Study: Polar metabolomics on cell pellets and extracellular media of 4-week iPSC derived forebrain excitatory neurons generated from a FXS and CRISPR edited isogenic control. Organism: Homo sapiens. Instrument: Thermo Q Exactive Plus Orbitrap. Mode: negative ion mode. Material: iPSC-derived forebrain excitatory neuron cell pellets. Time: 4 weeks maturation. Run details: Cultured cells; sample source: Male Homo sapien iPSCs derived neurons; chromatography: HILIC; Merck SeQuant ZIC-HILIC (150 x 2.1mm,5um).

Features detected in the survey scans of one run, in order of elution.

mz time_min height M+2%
177.041 5.48 8.7e5 -
230.104 5.48 8.4e5 -
242.105 5.48 8.2e5 -
239.105 5.48 7.9e5 -
201.089 5.48 7.3e5 -
170.046 5.48 7.2e5 -
251.105 5.48 6.8e5 -
253.085 5.48 6.7e5 -
158.054 5.48 6.2e5 -
181.051 5.48 6.1e5 -
124.014 5.48 6.1e5 -
252.100 5.48 5.8e5 -
224.094 5.48 5.8e5 -
267.100 5.48 5.7e5 -
217.084 5.48 5.6e5 -
131.043 5.48 5.6e5 -
244.084 5.48 5.6e5 -
257.116 5.48 5.5e5 -
266.116 5.48 5.5e5 -
240.100 5.48 5.3e5 -
192.077 5.48 5.3e5 -
186.042 5.48 5.2e5 -
282.111 5.48 5.0e5 -
149.071 5.48 4.6e5 -
164.057 5.48 4.3e5 -
296.127 5.48 4.1e5 -
174.030 5.48 4.0e5 -
259.095 5.48 3.9e5 -
227.068 5.48 3.9e5 -
254.105 5.48 3.8e5 -
242.068 5.48 3.8e5 -
257.080 5.48 3.7e5 -
234.100 5.48 3.7e5 -
231.100 5.48 3.4e5 -
308.127 5.48 3.4e5 -
269.080 5.48 3.4e5 -
144.043 5.48 3.4e5 -
258.100 5.48 3.3e5 -
201.041 5.48 3.3e5 -
227.094 5.48 3.3e5 -
271.096 5.48 3.3e5 -
139.014 5.48 3.3e5 -
179.093 5.48 3.3e5 -
176.065 5.48 3.3e5 -
263.105 5.48 3.3e5 -
251.070 5.48 3.2e5 -
129.038 5.48 3.1e5 -
154.025 5.48 3.1e5 -
254.116 5.48 3.0e5 -
281.116 5.48 3.0e5 -
221.104 5.48 3.0e5 -
248.079 5.48 2.9e5 -
290.116 5.48 2.8e5 -
99.055 5.48 2.8e5 -
270.111 5.48 2.8e5 -
195.052 5.48 2.7e5 -
93.027 5.48 2.6e5 -
272.116 5.48 2.5e5 -
238.074 5.48 2.4e5 -
250.085 5.48 2.4e5 -
270.100 5.48 2.3e5 -
287.126 5.48 2.3e5 -
256.120 5.48 2.2e5 -
279.112 5.48 2.1e5 -
140.034 5.48 2.1e5 -
261.111 5.48 2.0e5 -
271.131 5.48 1.9e5 -
297.111 5.48 1.9e5 -
321.122 5.48 1.7e5 -
239.095 5.50 1.2e6 -
259.074 5.50 7.7e5 -
148.043 5.53 8.9e5 -
121.028 5.53 6.1e5 -
237.208 5.53 3.0e5 -
237.079 5.55 1.1e6 -
237.075 5.55 4.1e5 -
126.904 5.55 2.8e5 -
132.090 5.55 2.8e5 -
237.072 5.55 2.6e5 -
299.092 5.55 2.6e5 -
477.185 5.55 5.9e5 -
137.103 5.57 6.2e5 -
131.083 5.57 2.5e5 -
237.081 5.60 8.5e5 -
91.021 5.60 1.7e5 -
157.086 5.62 1.9e5 -
200.094 5.64 1.3e6 -
156.056 5.64 1.1e6 -
212.094 5.64 1.1e6 -
89.013 5.64 1.0e6 -
169.051 5.64 1.0e6 -
155.035 5.64 1.0e6 -
142.040 5.64 9.4e5 -
158.071 5.64 8.7e5 -
199.062 5.64 7.8e5 -
211.073 5.64 7.7e5 -
118.004 5.64 7.3e5 -
143.035 5.64 7.2e5 -
176.082 5.64 7.0e5 -
182.046 5.64 6.8e5 -
